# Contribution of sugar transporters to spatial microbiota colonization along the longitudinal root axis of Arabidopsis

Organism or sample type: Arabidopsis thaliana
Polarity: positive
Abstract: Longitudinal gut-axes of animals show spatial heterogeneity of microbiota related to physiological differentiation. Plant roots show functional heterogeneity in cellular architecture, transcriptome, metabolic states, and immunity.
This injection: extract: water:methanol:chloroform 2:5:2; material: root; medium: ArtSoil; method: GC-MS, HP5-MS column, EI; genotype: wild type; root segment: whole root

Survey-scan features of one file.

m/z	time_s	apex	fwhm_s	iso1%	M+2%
229.163	675	4.8e3	2	-	-
245.156	675	4.3e3	2	-	-
139.112	675	4.0e3	2	-	-
83.082	675	3.4e3	2	-	-
97.101	676	1.4e4	2	9	-
213.131	676	5.2e3	2	23	-
329.144	676	4.3e3	2	-	-
171.077	676	1.7e4	2	20	-
100.022	676	8.8e3	2	-	-
329.141	676	5.4e3	2	31	17
199.072	676	4.0e3	2	-	-
155.100	678	5.1e3	4	-	-
146.062	678	4.5e3	1	-	-
278.206	680	1.1e4	2	21	7
221.085	680	7.9e3	2	24	14
120.081	680	4.0e3	2	13	-
117.038	681	5.1e3	2	-	-
239.056	682	8.6e3	2	21	-
342.151	682	4.3e3	2	34	18
342.148	683	3.9e3	2	37	20
75.104	683	4.3e3	14	10	-
217.107	684	6.3e3	2	26	-
292.136	685	2.0e4	2	26	15
220.096	685	9.0e3	2	-	-
117.037	685	5.4e3	2	-	-
205.107	685	4.4e3	2	24	-
130.054	685	3.4e3	1	-	-
220.102	688	6.1e3	1	-	-
218.104	688	5.2e3	1	-	-
78.023	689	8.7e3	19	-	-
75.104	689	4.4e3	12	-	-
207.034	690	2.3e4	2	-	-
295.104	690	1.5e4	1	31	19
341.020	690	1.3e4	1	36	26
355.071	690	1.1e4	1	34	25
267.001	690	6.7e3	1	-	-
281.052	690	6.3e3	2	-	-
324.988	690	5.9e3	1	-	-
208.033	690	4.6e3	2	-	-
219.122	690	4.9e3	2	-	-
